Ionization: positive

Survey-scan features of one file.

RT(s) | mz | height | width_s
724 | 142.989 | 1.4e1 | 4
725 | 128.956 | 1.8e1 | 14
725 | 436.256 | 4.3e1 | 7
725 | 158.001 | 2.5e1 | 6
725 | 261.218 | 1.9e1 | 5
725 | 440.333 | 1.8e1 | 6
725 | 371.262 | 1.4e1 | 3
725 | 165.985 | 1.4e1 | 5
726 | 115.969 | 3.0e1 | 38
727 | 277.170 | 8.1e1 | 5
727 | 141.960 | 2.9e1 | 9
727 | 101.076 | 1.3e1 | 6
727 | 161.098 | 1.4e1 | 6
728 | 579.251 | 5.5e1 | 3
728 | 262.140 | 2.8e1 | 6
728 | 297.131 | 2.3e1 | 5
729 | 476.246 | 2.0e1 | 4
729 | 111.987 | 1.7e1 | 5
729 | 433.205 | 3.6e1 | 5
730 | 112.522 | 2.2e1 | 11
731 | 184.981 | 2.9e1 | 6
731 | 519.282 | 2.7e1 | 4
731 | 579.255 | 6.9e1 | 6
731 | 518.288 | 5.8e1 | 7
732 | 579.247 | 7.5e1 | 5
732 | 158.959 | 3.4e1 | 6
732 | 140.993 | 1.9e1 | 5
732 | 355.271 | 1.4e1 | 4
733 | 111.522 | 3.6e1 | 14
733 | 110.020 | 2.6e1 | 9
733 | 598.241 | 2.3e1 | 5
733 | 595.224 | 1.6e1 | 4
733 | 539.269 | 1.3e1 | 4
734 | 141.959 | 2.7e1 | 3
735 | 158.962 | 5.4e1 | 30
735 | 433.205 | 3.5e1 | 5
735 | 544.287 | 2.6e1 | 5
735 | 182.955 | 1.9e1 | 7
735 | 261.213 | 1.9e1 | 10
735 | 412.195 | 1.7e1 | 6
737 | 128.955 | 1.8e1 | 7
738 | 415.195 | 3.3e1 | 4
738 | 100.510 | 3.2e1 | 5
740 | 455.189 | 1.7e1 | 6
741 | 110.023 | 2.7e1 | 17
742 | 261.216 | 1.4e1 | 4
742 | 143.964 | 3.6e1 | 6
742 | 433.206 | 2.5e1 | 3
742 | 529.218 | 2.0e1 | 10
743 | 489.233 | 1.9e1 | 8
744 | 139.990 | 5.1e1 | 25
744 | 145.955 | 2.1e1 | 7
745 | 158.001 | 1.8e1 | 3
746 | 481.283 | 2.8e1 | 2
746 | 140.996 | 2.5e1 | 6
747 | 335.246 | 8.0e1 | 6
747 | 158.961 | 3.7e1 | 3
747 | 158.005 | 1.9e1 | 2
748 | 165.986 | 1.7e1 | 4
749 | 263.227 | 1.4e1 | 6
749 | 223.984 | 1.4e1 | 13
750 | 544.301 | 1.4e1 | 3
751 | 113.017 | 2.4e1 | 14
751 | 158.001 | 3.0e1 | 12
751 | 340.329 | 1.6e1 | 5
752 | 139.991 | 5.0e1 | 6
752 | 115.968 | 2.5e1 | 17
752 | 100.019 | 1.4e1 | 6
753 | 301.137 | 2.4e1 | 4
753 | 415.193 | 1.3e1 | 4
754 | 158.961 | 3.7e1 | 27
754 | 433.210 | 2.0e1 | 5
755 | 101.077 | 1.5e1 | 8
755 | 279.144 | 1.3e1 | 3
756 | 149.025 | 4.4e1 | 10
756 | 184.984 | 4.3e1 | 20
756 | 165.983 | 1.7e1 | 5
759 | 243.874 | 2.1e1 | 4
759 | 839.424 | 1.6e1 | 3
760 | 139.988 | 5.2e1 | 11
760 | 143.961 | 4.2e1 | 17
760 | 158.005 | 2.0e1 | 5
760 | 128.955 | 1.3e1 | 9
761 | 182.960 | 2.4e1 | 4
761 | 580.281 | 3.4e1 | 7
762 | 110.019 | 3.4e1 | 5
763 | 186.969 | 2.3e1 | 6
763 | 145.955 | 1.8e1 | 23
763 | 839.441 | 1.5e1 | 3
764 | 588.322 | 4.9e1 | 3
764 | 113.968 | 2.9e1 | 26
764 | 335.243 | 2.7e1 | 13
764 | 101.073 | 2.1e1 | 7
764 | 546.283 | 4.3e1 | 3
765 | 139.991 | 5.6e1 | 6
766 | 622.318 | 3.1e1 | 6
766 | 140.996 | 2.7e1 | 8
768 | 100.512 | 4.6e1 | 20
768 | 128.953 | 1.7e1 | 4
768 | 241.874 | 1.5e1 | 5
769 | 137.968 | 2.1e1 | 5
770 | 184.983 | 4.6e1 | 15
770 | 111.523 | 4.3e1 | 49
770 | 223.983 | 1.6e1 | 5
772 | 532.248 | 2.2e1 | 3
772 | 339.267 | 1.8e1 | 5
773 | 491.242 | 5.8e1 | 7
773 | 165.982 | 1.4e1 | 5
774 | 128.957 | 1.8e1 | 5
774 | 562.156 | 1.6e1 | 4
775 | 531.234 | 8.1e1 | 9
775 | 473.228 | 5.6e1 | 3
775 | 141.974 | 3.6e1 | 3
775 | 1017.474 | 1.7e1 | 7
775 | 492.241 | 1.9e1 | 4
775 | 839.422 | 1.9e1 | 6
776 | 473.130 | 1.5e1 | 4
776 | 491.247 | 5.2e1 | 6
776 | 565.172 | 3.8e1 | 9
776 | 532.234 | 3.0e1 | 3
777 | 184.987 | 4.2e1 | 2
777 | 101.073 | 1.6e1 | 8
778 | 545.350 | 4.8e1 | 6
778 | 749.364 | 1.7e1 | 3
778 | 338.264 | 7.5e1 | 4
778 | 565.156 | 3.6e1 | 5
778 | 182.964 | 2.8e1 | 5
778 | 154.968 | 1.7e1 | 5
778 | 223.987 | 1.6e1 | 4
779 | 335.242 | 4.7e1 | 27
779 | 545.340 | 4.7e1 | 4
779 | 465.695 | 5.1e1 | 5
780 | 546.301 | 4.9e1 | 3
780 | 184.981 | 3.9e1 | 4
780 | 588.321 | 3.5e1 | 7
780 | 901.890 | 2.1e1 | 3
780 | 743.409 | 1.4e1 | 6
780 | 533.374 | 2.5e1 | 5
781 | 115.968 | 2.9e1 | 17
781 | 565.169 | 1.8e1 | 4
781 | 139.990 | 6.1e1 | 27
781 | 466.188 | 5.8e1 | 6
781 | 186.973 | 2.5e1 | 8
781 | 813.388 | 2.3e1 | 5
782 | 464.186 | 3.1e1 | 5
782 | 660.329 | 2.6e1 | 6
783 | 898.440 | 2.0e1 | 10
783 | 712.420 | 6.5e1 | 6
783 | 693.408 | 4.8e1 | 6
783 | 143.962 | 4.4e1 | 15
783 | 812.381 | 3.9e1 | 4
783 | 713.411 | 2.4e1 | 4
783 | 902.395 | 1.9e1 | 6
784 | 693.395 | 4.7e1 | 7
784 | 747.364 | 3.7e1 | 5
784 | 271.183 | 2.3e1 | 8
784 | 975.367 | 2.0e1 | 5
784 | 926.345 | 2.0e1 | 6
784 | 245.869 | 1.4e1 | 4
784 | 590.372 | 1.3e1 | 4
785 | 595.243 | 5.0e1 | 4
785 | 464.193 | 2.9e1 | 5
785 | 927.363 | 2.5e1 | 5
785 | 115.966 | 2.5e1 | 11
785 | 897.425 | 4.3e1 | 6
786 | 466.688 | 2.8e1 | 9
786 | 747.376 | 3.7e1 | 4
786 | 182.963 | 2.6e1 | 9
786 | 533.369 | 2.0e1 | 6
787 | 140.994 | 3.0e1 | 4
788 | 458.212 | 2.7e1 | 5
788 | 682.781 | 1.7e1 | 5
788 | 354.252 | 2.7e1 | 6
789 | 1308.651 | 1.4e1 | 5
789 | 261.214 | 3.0e1 | 5
790 | 489.138 | 2.8e1 | 5
791 | 158.960 | 2.5e1 | 8
791 | 173.019 | 1.6e1 | 7
792 | 140.998 | 3.0e1 | 18
793 | 110.021 | 2.6e1 | 8
794 | 263.228 | 8.3e1 | 14
794 | 184.985 | 4.6e1 | 14
794 | 870.427 | 3.9e1 | 6
795 | 492.142 | 2.9e1 | 7
795 | 115.970 | 2.3e1 | 8
795 | 869.421 | 7.1e1 | 9
795 | 158.965 | 2.4e1 | 4
795 | 182.959 | 2.2e1 | 5
795 | 101.074 | 2.0e1 | 5
795 | 243.882 | 1.8e1 | 5
795 | 409.064 | 1.3e1 | 4
796 | 591.057 | 2.3e1 | 13
796 | 155.011 | 2.0e1 | 8
796 | 137.968 | 1.7e1 | 5
796 | 839.407 | 1.5e1 | 3
797 | 241.875 | 2.0e1 | 7
797 | 141.984 | 2.4e1 | 4
797 | 154.964 | 1.5e1 | 6
798 | 493.141 | 4.4e1 | 3
798 | 158.003 | 1.6e1 | 6
798 | 145.953 | 1.9e1 | 6
799 | 489.133 | 2.4e1 | 5
799 | 117.963 | 1.7e1 | 4
799 | 142.994 | 1.3e1 | 9
800 | 141.980 | 3.5e1 | 4
800 | 140.995 | 3.4e1 | 9
800 | 184.982 | 4.3e1 | 5
800 | 141.961 | 2.6e1 | 11
800 | 142.990 | 1.4e1 | 4
801 | 353.253 | 7.0e1 | 8
801 | 113.968 | 1.9e1 | 11
802 | 457.198 | 4.7e1 | 9
802 | 182.961 | 2.5e1 | 7
803 | 917.431 | 6.0e1 | 8
803 | 112.519 | 2.5e1 | 36
803 | 338.259 | 5.3e1 | 9
803 | 143.962 | 4.6e1 | 14
804 | 261.211 | 2.9e1 | 7
804 | 973.352 | 1.7e1 | 8
804 | 165.984 | 2.0e1 | 6
805 | 539.661 | 1.5e1 | 3
805 | 587.322 | 1.4e1 | 4
806 | 336.310 | 4.8e1 | 4
806 | 271.085 | 3.7e1 | 6
806 | 300.966 | 2.1e1 | 6
806 | 527.200 | 1.7e1 | 5
807 | 537.155 | 5.1e1 | 8
807 | 639.075 | 2.1e1 | 8
807 | 271.079 | 4.7e1 | 4
807 | 473.227 | 2.9e1 | 3
807 | 128.956 | 1.3e1 | 4
808 | 101.073 | 2.2e1 | 17
808 | 524.339 | 1.4e1 | 3
808 | 685.058 | 1.5e1 | 4
809 | 154.972 | 1.6e1 | 5
810 | 578.147 | 4.8e1 | 8
810 | 467.236 | 3.3e1 | 7
810 | 291.101 | 2.8e1 | 7
810 | 847.445 | 1.8e1 | 4
811 | 313.248 | 6.9e1 | 11
811 | 991.456 | 2.7e1 | 8
811 | 543.152 | 2.5e1 | 5
811 | 223.981 | 1.7e1 | 5
811 | 641.062 | 1.4e1 | 7
811 | 540.646 | 1.3e1 | 4
812 | 271.085 | 5.9e1 | 10
812 | 947.434 | 5.5e1 | 7
812 | 304.959 | 5.2e1 | 11
812 | 143.958 | 3.1e1 | 7
812 | 1043.341 | 1.8e1 | 4
812 | 691.377 | 1.7e1 | 5
812 | 705.791 | 1.7e1 | 5
812 | 511.189 | 7.4e1 | 7
812 | 542.153 | 3.4e1 | 16
812 | 143.964 | 3.4e1 | 5
812 | 1019.368 | 3.1e1 | 8
812 | 639.080 | 3.0e1 | 4
812 | 512.682 | 2.7e1 | 7
812 | 1506.571 | 2.0e1 | 6
812 | 975.351 | 1.7e1 | 4
812 | 633.384 | 1.7e1 | 3
813 | 529.346 | 8.4e1 | 10
813 | 917.440 | 6.4e1 | 10
813 | 888.453 | 6.3e1 | 6
813 | 780.716 | 1.5e1 | 5
813 | 502.190 | 1.5e1 | 7
813 | 142.994 | 1.4e1 | 4
813 | 975.322 | 1.4e1 | 9
813 | 511.698 | 4.1e1 | 6
813 | 713.138 | 3.9e1 | 7
813 | 780.260 | 2.4e1 | 8
813 | 948.431 | 2.3e1 | 4
813 | 673.370 | 2.2e1 | 6
813 | 269.084 | 2.0e1 | 5
813 | 781.745 | 1.7e1 | 7
814 | 538.150 | 3.4e1 | 7
814 | 580.163 | 3.4e1 | 3
814 | 1505.564 | 2.4e1 | 3
814 | 543.159 | 1.9e1 | 4
814 | 711.153 | 6.3e1 | 14
814 | 989.434 | 2.1e1 | 7
814 | 939.405 | 1.8e1 | 4
815 | 512.185 | 4.2e1 | 4
815 | 467.230 | 2.7e1 | 6
815 | 781.262 | 2.4e1 | 4
815 | 693.154 | 1.5e1 | 4
815 | 111.124 | 1.3e1 | 4
815 | 639.067 | 2.8e1 | 7
815 | 948.453 | 1.9e1 | 5
816 | 578.151 | 5.0e1 | 4
816 | 607.139 | 1.6e1 | 12
816 | 243.879 | 2.8e1 | 4
816 | 338.255 | 2.3e1 | 5
817 | 113.969 | 2.3e1 | 5
819 | 243.883 | 2.8e1 | 5
819 | 141.959 | 1.9e1 | 6
820 | 158.959 | 2.1e1 | 4
820 | 110.021 | 2.0e1 | 16
820 | 300.964 | 2.0e1 | 4
820 | 223.981 | 1.8e1 | 5
820 | 165.988 | 1.4e1 | 6
821 | 270.585 | 1.6e1 | 4
822 | 417.213 | 8.2e1 | 9
822 | 338.263 | 3.2e1 | 6
822 | 278.205 | 1.3e1 | 6
822 | 277.206 | 3.5e1 | 4
822 | 376.299 | 2.1e1 | 6
822 | 145.962 | 1.7e1 | 4
823 | 435.223 | 3.1e1 | 7
823 | 263.228 | 3.0e1 | 4
823 | 529.334 | 1.7e1 | 3
823 | 482.301 | 2.2e1 | 6
824 | 182.958 | 2.7e1 | 10
824 | 223.986 | 2.1e1 | 11
824 | 607.201 | 3.9e1 | 4
825 | 545.353 | 4.3e1 | 4
825 | 747.371 | 3.2e1 | 9
825 | 145.953 | 2.3e1 | 4
826 | 113.966 | 1.7e1 | 9
827 | 112.520 | 3.6e1 | 6
827 | 115.969 | 2.6e1 | 16
827 | 110.022 | 2.3e1 | 5
828 | 101.076 | 1.9e1 | 8
828 | 280.250 | 1.7e1 | 4
828 | 117.963 | 1.4e1 | 5
829 | 545.342 | 3.5e1 | 5
829 | 748.377 | 1.8e1 | 7
830 | 139.989 | 8.3e1 | 75
830 | 563.350 | 2.8e1 | 3
830 | 599.357 | 1.9e1 | 10
830 | 100.017 | 1.9e1 | 5
831 | 417.218 | 6.7e1 | 2
831 | 435.230 | 2.7e1 | 5
832 | 223.984 | 2.3e1 | 10
834 | 457.200 | 2.4e1 | 7
834 | 142.992 | 2.1e1 | 8
834 | 186.979 | 4.2e1 | 20
834 | 465.231 | 1.7e1 | 6
835 | 165.986 | 2.0e1 | 10
835 | 245.877 | 2.0e1 | 4
836 | 223.983 | 2.3e1 | 12
837 | 142.985 | 1.7e1 | 5
837 | 184.984 | 6.7e1 | 36
837 | 571.431 | 1.6e1 | 5
838 | 417.217 | 4.7e1 | 5
838 | 112.522 | 3.2e1 | 7
838 | 100.014 | 1.7e1 | 6
838 | 533.390 | 1.4e1 | 5
839 | 599.363 | 4.7e1 | 7
839 | 600.371 | 3.8e1 | 5
839 | 182.963 | 3.5e1 | 7
840 | 633.366 | 3.8e1 | 4
841 | 145.956 | 2.5e1 | 17
842 | 143.962 | 5.8e1 | 29
842 | 158.967 | 1.7e1 | 4
842 | 144.990 | 1.4e1 | 5
843 | 143.959 | 4.9e1 | 7
843 | 182.958 | 3.2e1 | 6
843 | 411.182 | 2.2e1 | 5
843 | 508.174 | 1.5e1 | 2
843 | 245.222 | 6.1e1 | 6
843 | 485.083 | 4.7e1 | 5
843 | 264.234 | 4.4e1 | 7
844 | 141.986 | 3.4e1 | 7
844 | 383.220 | 2.2e1 | 5
844 | 494.133 | 2.0e1 | 5
845 | 338.263 | 3.6e1 | 4
845 | 243.878 | 4.9e1 | 18
846 | 452.365 | 3.0e1 | 7
846 | 457.203 | 2.5e1 | 6
846 | 113.968 | 1.4e1 | 4
847 | 113.018 | 3.5e1 | 36
847 | 338.135 | 4.8e1 | 4
847 | 417.220 | 3.1e1 | 13
847 | 339.127 | 3.0e1 | 5
847 | 235.160 | 3.0e1 | 6
848 | 333.130 | 4.8e1 | 5
848 | 101.075 | 3.1e1 | 14
848 | 301.194 | 1.5e1 | 4
848 | 617.374 | 4.4e1 | 6
848 | 332.131 | 3.7e1 | 5
848 | 610.325 | 2.2e1 | 7
848 | 109.106 | 2.0e1 | 6
848 | 110.022 | 1.4e1 | 10
850 | 261.209 | 6.1e1 | 3
850 | 100.016 | 1.8e1 | 11
850 | 195.136 | 1.8e1 | 6
851 | 725.337 | 2.8e1 | 5
852 | 692.342 | 2.8e1 | 4
852 | 223.982 | 1.7e1 | 4
852 | 599.374 | 6.0e1 | 5
852 | 273.071 | 5.8e1 | 6
852 | 811.456 | 5.4e1 | 4
852 | 867.241 | 4.9e1 | 9
853 | 764.323 | 4.2e1 | 5
853 | 383.169 | 2.6e1 | 4
853 | 569.290 | 2.6e1 | 4
853 | 718.329 | 1.8e1 | 3
853 | 691.350 | 4.7e1 | 4
853 | 505.323 | 3.9e1 | 4
